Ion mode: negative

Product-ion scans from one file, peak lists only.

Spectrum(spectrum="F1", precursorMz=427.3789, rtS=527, x=[72.9930,427.3793], height=[0.129,1.000])

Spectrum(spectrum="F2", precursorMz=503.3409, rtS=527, x=[503.3407], height=[1.000])

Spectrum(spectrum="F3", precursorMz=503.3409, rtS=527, x=[79.9573,139.1128,219.0697], height=[1.000,0.331,0.950])

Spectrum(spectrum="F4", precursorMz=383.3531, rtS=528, x=[337.3478,383.3533], height=[0.316,1.000])

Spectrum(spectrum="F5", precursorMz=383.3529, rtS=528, x=[337.3475,383.3529], height=[0.321,1.000])

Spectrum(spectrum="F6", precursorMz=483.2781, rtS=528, x=[115.9208,483.2733], height=[1.000,0.168])

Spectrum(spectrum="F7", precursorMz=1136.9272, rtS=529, x=[337.3480,383.3532,752.5685,1136.9331], height=[0.174,1.000,0.212,0.300])

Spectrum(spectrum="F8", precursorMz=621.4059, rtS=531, x=[585.4296,621.4073], height=[0.972,1.000])

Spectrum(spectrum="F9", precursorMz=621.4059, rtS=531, x=[585.4290,621.4030], height=[1.000,0.855])

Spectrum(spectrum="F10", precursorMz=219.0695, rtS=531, x=[79.9572,219.0694], height=[0.672,1.000])

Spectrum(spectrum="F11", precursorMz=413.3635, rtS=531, x=[72.9929,413.3641], height=[0.122,1.000])

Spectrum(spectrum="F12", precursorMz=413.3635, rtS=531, x=[72.9929,413.3656], height=[0.123,1.000])

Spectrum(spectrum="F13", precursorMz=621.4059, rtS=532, x=[585.4299,621.4108], height=[1.000,0.962])

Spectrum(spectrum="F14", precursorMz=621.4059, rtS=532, x=[585.4298,621.4107], height=[0.948,1.000])

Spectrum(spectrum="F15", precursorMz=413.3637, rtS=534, x=[409.3689,410.3723,413.3638], height=[1.000,0.301,0.542])

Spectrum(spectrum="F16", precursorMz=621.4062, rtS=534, x=[621.4061], height=[1.000])

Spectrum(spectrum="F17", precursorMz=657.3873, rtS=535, x=[657.3865], height=[1.000])

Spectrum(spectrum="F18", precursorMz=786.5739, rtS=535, x=[740.5693], height=[1.000])

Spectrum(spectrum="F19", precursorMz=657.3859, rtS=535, x=[241.2171,621.4036], height=[0.852,1.000])

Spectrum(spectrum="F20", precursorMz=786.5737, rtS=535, x=[740.5687,786.5730], height=[1.000,0.269])

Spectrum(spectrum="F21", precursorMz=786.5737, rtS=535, x=[740.5687], height=[1.000])

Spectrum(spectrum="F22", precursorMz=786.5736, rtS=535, x=[740.5695], height=[1.000])

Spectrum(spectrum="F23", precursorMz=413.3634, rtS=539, x=[72.9929,413.3640], height=[0.234,1.000])

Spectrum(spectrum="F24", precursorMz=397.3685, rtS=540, x=[351.3634,397.3689], height=[0.228,1.000])

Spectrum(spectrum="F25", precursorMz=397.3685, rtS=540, x=[351.3633,397.3687], height=[0.251,1.000])

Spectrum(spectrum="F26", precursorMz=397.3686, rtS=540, x=[351.3635,397.3688], height=[0.292,1.000])

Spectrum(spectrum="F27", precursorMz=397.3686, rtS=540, x=[351.3636,397.3689], height=[0.238,1.000])

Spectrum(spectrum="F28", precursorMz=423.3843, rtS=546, x=[423.3842], height=[1.000])

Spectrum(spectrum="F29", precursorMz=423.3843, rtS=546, x=[377.3790,423.3848], height=[0.271,1.000])

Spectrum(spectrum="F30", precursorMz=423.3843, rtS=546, x=[377.3792,423.3850], height=[0.264,1.000])

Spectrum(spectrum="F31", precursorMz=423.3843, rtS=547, x=[377.3791,423.3848], height=[0.275,1.000])

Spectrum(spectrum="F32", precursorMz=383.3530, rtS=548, x=[337.3479,383.3532], height=[0.245,1.000])

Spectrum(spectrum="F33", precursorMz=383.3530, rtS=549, x=[337.3475,383.3531], height=[0.263,1.000])

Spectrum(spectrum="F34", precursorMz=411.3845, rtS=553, x=[365.3791,411.3850], height=[0.247,1.000])

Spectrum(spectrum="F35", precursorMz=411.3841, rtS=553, x=[365.3789,411.3850], height=[0.261,1.000])

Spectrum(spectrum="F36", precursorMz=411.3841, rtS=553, x=[365.3788,411.3848], height=[0.288,1.000])

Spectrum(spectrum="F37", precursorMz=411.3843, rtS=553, x=[365.3789,411.3849], height=[0.293,1.000])

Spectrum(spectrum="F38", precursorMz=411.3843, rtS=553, x=[365.3792,411.3852], height=[0.254,1.000])

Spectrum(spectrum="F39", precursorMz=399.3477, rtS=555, x=[399.3476], height=[1.000])

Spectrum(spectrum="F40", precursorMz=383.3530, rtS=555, x=[337.3478,383.3533], height=[0.271,1.000])

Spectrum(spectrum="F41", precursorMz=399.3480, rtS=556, x=[72.9930,399.3481], height=[0.290,1.000])

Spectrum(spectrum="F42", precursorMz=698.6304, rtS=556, x=[698.6304], height=[1.000])

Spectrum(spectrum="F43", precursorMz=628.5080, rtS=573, x=[628.5078], height=[1.000])

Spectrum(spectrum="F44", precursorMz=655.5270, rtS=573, x=[638.5369,639.5402,640.5435,655.5270], height=[1.000,0.429,0.100,0.913])

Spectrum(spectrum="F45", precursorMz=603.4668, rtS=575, x=[603.4672], height=[1.000])

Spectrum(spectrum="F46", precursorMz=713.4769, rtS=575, x=[713.4772], height=[1.000])

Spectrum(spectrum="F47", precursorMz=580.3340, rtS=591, x=[579.3308,580.3341], height=[1.000,0.352])

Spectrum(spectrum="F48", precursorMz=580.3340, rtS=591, x=[152.9960,253.2541,256.2365,580.3369], height=[0.173,0.225,0.174,1.000])

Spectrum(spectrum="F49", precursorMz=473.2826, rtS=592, x=[205.1600,457.2518,473.2832], height=[0.360,0.201,1.000])

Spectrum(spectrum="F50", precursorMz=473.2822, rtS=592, x=[473.2823], height=[1.000])

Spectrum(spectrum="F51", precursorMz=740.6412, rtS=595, x=[694.6364], height=[1.000])

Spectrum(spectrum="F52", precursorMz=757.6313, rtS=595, x=[740.6415,741.6447,742.6482,757.6314], height=[0.672,0.324,0.085,1.000])

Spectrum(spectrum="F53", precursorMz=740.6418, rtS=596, x=[740.6420], height=[1.000])

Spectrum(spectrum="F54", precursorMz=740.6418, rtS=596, x=[694.6383], height=[1.000])

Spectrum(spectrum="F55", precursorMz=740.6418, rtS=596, x=[694.6364], height=[1.000])

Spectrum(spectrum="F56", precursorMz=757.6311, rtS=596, x=[61.9880,757.6331], height=[1.000,0.145])

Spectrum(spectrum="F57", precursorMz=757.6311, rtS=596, x=[61.9880,757.6365], height=[1.000,0.127])

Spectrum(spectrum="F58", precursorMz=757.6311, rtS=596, x=[61.9880,757.6212], height=[1.000,0.085])

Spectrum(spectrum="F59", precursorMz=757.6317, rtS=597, x=[61.9882], height=[1.000])

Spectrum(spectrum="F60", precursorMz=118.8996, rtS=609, x=[101.9239,118.8996], height=[0.151,1.000])

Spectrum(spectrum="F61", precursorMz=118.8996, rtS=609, x=[118.8999,118.9259], height=[1.000,0.335])

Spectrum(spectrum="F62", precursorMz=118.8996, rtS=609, x=[118.8999,118.9261], height=[1.000,0.446])

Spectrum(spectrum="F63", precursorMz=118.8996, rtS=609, x=[118.8999,118.9260], height=[1.000,0.563])

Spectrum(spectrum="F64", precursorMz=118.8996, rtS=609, x=[118.8999,118.9261], height=[1.000,0.731])

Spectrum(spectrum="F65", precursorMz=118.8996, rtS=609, x=[118.8999,118.9261], height=[0.848,1.000])

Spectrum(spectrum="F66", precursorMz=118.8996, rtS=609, x=[118.8999,118.9261], height=[1.000,0.895])

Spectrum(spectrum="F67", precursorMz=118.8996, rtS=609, x=[118.9000,118.9261], height=[0.966,1.000])

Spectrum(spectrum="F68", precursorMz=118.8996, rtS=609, x=[118.8999,118.9261], height=[0.784,1.000])

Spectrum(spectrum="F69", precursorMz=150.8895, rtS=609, x=[115.9206,118.8996,150.8893], height=[0.027,1.000,0.272])

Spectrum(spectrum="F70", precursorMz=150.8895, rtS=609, x=[118.8999,150.8897], height=[1.000,0.293])

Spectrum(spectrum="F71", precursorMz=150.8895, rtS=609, x=[118.8999,150.8897], height=[1.000,0.310])

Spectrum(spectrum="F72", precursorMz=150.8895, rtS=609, x=[118.8998,150.8896], height=[1.000,0.309])

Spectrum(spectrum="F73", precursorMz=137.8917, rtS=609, x=[132.9001,134.8945,135.8945,137.8915], height=[0.052,1.000,0.115,0.037])

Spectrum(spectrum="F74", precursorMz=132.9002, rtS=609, x=[115.9207,132.9002], height=[0.979,1.000])

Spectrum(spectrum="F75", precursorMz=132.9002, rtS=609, x=[115.9208,132.9003], height=[0.340,1.000])

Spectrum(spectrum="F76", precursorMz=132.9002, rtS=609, x=[115.9209,132.9003], height=[0.417,1.000])

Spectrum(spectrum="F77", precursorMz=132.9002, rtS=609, x=[115.9209,132.9003], height=[0.505,1.000])

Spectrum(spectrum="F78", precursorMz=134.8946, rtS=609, x=[99.9254,134.8945], height=[0.016,1.000])

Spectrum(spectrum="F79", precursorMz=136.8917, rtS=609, x=[132.9001,134.8947,136.8917], height=[0.056,1.000,0.357])

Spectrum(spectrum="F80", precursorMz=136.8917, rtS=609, x=[99.9258,136.8919], height=[0.011,1.000])

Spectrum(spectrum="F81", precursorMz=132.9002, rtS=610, x=[132.9002], height=[1.000])

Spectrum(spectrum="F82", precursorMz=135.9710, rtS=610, x=[135.8949,135.9711], height=[0.797,1.000])

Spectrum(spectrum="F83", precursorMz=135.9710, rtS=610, x=[80.9651,135.9712], height=[0.191,1.000])

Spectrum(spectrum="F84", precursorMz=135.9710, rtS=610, x=[80.9651,135.9711], height=[0.176,1.000])

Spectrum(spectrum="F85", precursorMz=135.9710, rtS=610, x=[80.9650,135.9709], height=[0.172,1.000])

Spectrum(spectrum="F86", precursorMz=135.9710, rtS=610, x=[80.9651,135.9711], height=[0.189,1.000])

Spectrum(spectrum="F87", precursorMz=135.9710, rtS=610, x=[135.8950,135.9712], height=[0.712,1.000])

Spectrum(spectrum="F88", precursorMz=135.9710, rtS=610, x=[80.9652,135.9711], height=[0.184,1.000])

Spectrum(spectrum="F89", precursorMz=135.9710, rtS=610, x=[80.9651,135.9710], height=[0.179,1.000])

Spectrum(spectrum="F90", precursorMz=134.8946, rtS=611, x=[99.9259,134.8948], height=[0.016,1.000])

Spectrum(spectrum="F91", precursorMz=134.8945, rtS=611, x=[134.8945], height=[1.000])

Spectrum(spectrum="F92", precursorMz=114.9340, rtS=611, x=[114.9340], height=[1.000])

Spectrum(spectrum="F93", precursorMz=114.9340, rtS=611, x=[97.9314,99.9259,114.9341], height=[0.172,0.068,1.000])

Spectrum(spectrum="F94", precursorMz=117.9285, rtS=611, x=[100.9260,117.9286], height=[0.152,1.000])

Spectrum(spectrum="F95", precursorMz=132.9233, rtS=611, x=[115.9207,132.9236], height=[1.000,0.096])

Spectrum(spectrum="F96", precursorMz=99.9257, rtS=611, x=[97.9312,99.9257], height=[0.053,1.000])

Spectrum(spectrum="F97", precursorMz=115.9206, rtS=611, x=[99.9259,115.9208], height=[0.187,1.000])

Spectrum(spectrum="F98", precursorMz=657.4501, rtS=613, x=[657.4502], height=[1.000])

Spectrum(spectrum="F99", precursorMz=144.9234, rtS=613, x=[142.9289,144.9234], height=[0.048,1.000])

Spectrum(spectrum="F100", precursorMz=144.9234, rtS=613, x=[115.9208,118.0413], height=[1.000,0.068])

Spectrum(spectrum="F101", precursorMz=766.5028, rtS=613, x=[279.2330,766.5067], height=[1.000,0.828])

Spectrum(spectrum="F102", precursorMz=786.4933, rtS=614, x=[786.4935], height=[1.000])

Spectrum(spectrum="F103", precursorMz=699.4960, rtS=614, x=[699.4960], height=[1.000])

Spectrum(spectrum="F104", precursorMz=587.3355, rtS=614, x=[587.3354], height=[1.000])

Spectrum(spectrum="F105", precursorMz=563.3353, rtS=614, x=[563.3354], height=[1.000])

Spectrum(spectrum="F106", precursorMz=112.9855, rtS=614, x=[68.9955,112.9858], height=[1.000,0.052])

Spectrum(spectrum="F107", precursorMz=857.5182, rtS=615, x=[857.5178], height=[1.000])

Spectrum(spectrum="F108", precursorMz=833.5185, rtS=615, x=[833.5186], height=[1.000])

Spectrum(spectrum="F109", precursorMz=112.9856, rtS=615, x=[68.9955,112.9856], height=[1.000,0.057])

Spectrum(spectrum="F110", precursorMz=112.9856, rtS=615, x=[68.9955,112.9859], height=[1.000,0.053])

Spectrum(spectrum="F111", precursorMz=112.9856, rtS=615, x=[68.9955,112.9857], height=[1.000,0.042])

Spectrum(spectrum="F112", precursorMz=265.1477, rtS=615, x=[96.9601,265.1480], height=[0.250,1.000])

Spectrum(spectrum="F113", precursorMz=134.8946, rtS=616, x=[99.9259,134.8948], height=[0.067,1.000])

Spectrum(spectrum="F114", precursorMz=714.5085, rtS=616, x=[714.5082], height=[1.000])

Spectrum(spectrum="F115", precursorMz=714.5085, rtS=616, x=[152.9959,255.2332,279.2330,280.2365,714.5004], height=[0.022,0.213,0.594,0.068,1.000])

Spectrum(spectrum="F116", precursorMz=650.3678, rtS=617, x=[650.3676], height=[1.000])

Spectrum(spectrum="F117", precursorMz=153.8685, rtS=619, x=[151.8741,153.8686], height=[0.049,1.000])

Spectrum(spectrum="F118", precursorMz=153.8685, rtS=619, x=[121.8970,153.8687], height=[0.104,1.000])
